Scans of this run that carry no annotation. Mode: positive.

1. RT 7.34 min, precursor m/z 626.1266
peaks = [(108.081, 55), (117.086, 63), (175.131, 76), (233.176, 60), (245.934, 74), (269.938, 51), (541.015, 59), (622.028, 132), (623.032, 1000), (624.035, 202)]

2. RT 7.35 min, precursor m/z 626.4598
peaks = [(108.083, 96), (117.087, 153), (137.102, 83), (175.132, 130), (233.176, 109), (478.990, 50), (541.004, 93), (622.025, 81), (623.031, 1000), (624.033, 310)]

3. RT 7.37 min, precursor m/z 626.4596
peaks = [(108.082, 106), (115.069, 69), (117.087, 177), (137.104, 69), (175.131, 139), (195.149, 54), (233.175, 46), (622.027, 53), (623.032, 1000), (624.034, 308)]

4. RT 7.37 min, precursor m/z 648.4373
peaks = [(87.040, 22), (108.078, 21), (117.087, 23), (166.130, 29), (175.135, 40), (267.182, 35), (337.106, 1000), (338.110, 118), (339.107, 27), (648.443, 239)]

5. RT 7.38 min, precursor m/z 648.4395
peaks = [(117.089, 54), (157.119, 21), (175.129, 43), (186.121, 25), (233.176, 42), (337.106, 1000), (338.105, 117), (438.283, 21), (648.439, 318)]

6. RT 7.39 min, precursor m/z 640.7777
peaks = [(81.028, 485), (117.089, 716), (186.122, 652), (247.829, 792), (248.165, 562), (267.178, 1000), (273.188, 498), (409.266, 639), (438.291, 783), (467.309, 659)]

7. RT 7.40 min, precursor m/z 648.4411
peaks = [(117.088, 40), (137.104, 27), (157.117, 24), (175.136, 29), (193.777, 27), (233.173, 32), (337.106, 1000), (338.108, 178), (563.375, 26), (648.443, 480)]

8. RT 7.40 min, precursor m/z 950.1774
peaks = [(175.132, 809), (233.176, 658), (244.167, 977), (273.187, 733), (302.210, 924), (563.383, 710), (621.425, 892), (679.457, 875), (795.539, 1000), (853.587, 921)]

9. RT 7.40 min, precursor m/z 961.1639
peaks = [(115.070, 15), (447.292, 23), (506.336, 31), (680.455, 15), (853.587, 17), (958.180, 38), (958.696, 47), (958.750, 16), (959.188, 58), (961.164, 1000)]

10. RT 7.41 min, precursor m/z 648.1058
peaks = [(87.039, 24), (117.088, 54), (244.168, 27), (267.175, 36), (337.105, 1000), (338.111, 134), (648.108, 471)]

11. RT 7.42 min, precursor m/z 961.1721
peaks = [(389.247, 21), (504.330, 17), (679.449, 24), (738.499, 16), (795.604, 17), (853.590, 19), (958.192, 25), (958.709, 35), (959.203, 18), (961.163, 1000)]

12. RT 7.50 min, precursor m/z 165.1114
peaks = [(83.057, 82), (107.052, 30), (118.956, 39), (119.034, 26), (123.087, 39), (124.081, 102), (125.087, 58), (148.086, 204), (149.080, 21), (165.113, 1000)]

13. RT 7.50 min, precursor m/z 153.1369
peaks = [(94.061, 37), (100.929, 22), (110.070, 36), (111.089, 32), (123.075, 30), (124.086, 37), (137.092, 43), (153.137, 1000)]

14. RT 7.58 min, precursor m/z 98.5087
peaks = [(87.000, 1000), (89.931, 58), (89.957, 58), (90.943, 231), (96.005, 482), (96.974, 44), (97.006, 63)]

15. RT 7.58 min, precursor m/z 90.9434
peaks = [(77.994, 135), (86.999, 1000), (88.001, 678), (89.002, 168), (90.944, 322)]

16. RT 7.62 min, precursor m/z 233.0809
peaks = [(150.908, 63), (163.073, 74), (167.948, 65), (179.009, 72), (191.945, 74), (208.942, 67), (209.066, 177), (215.025, 115), (224.876, 65), (233.081, 1000)]

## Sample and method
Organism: Homo sapiens
Instrument: maXis
Material: skin
Clinical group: healthy
Data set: DrugMetabolism
MassIVE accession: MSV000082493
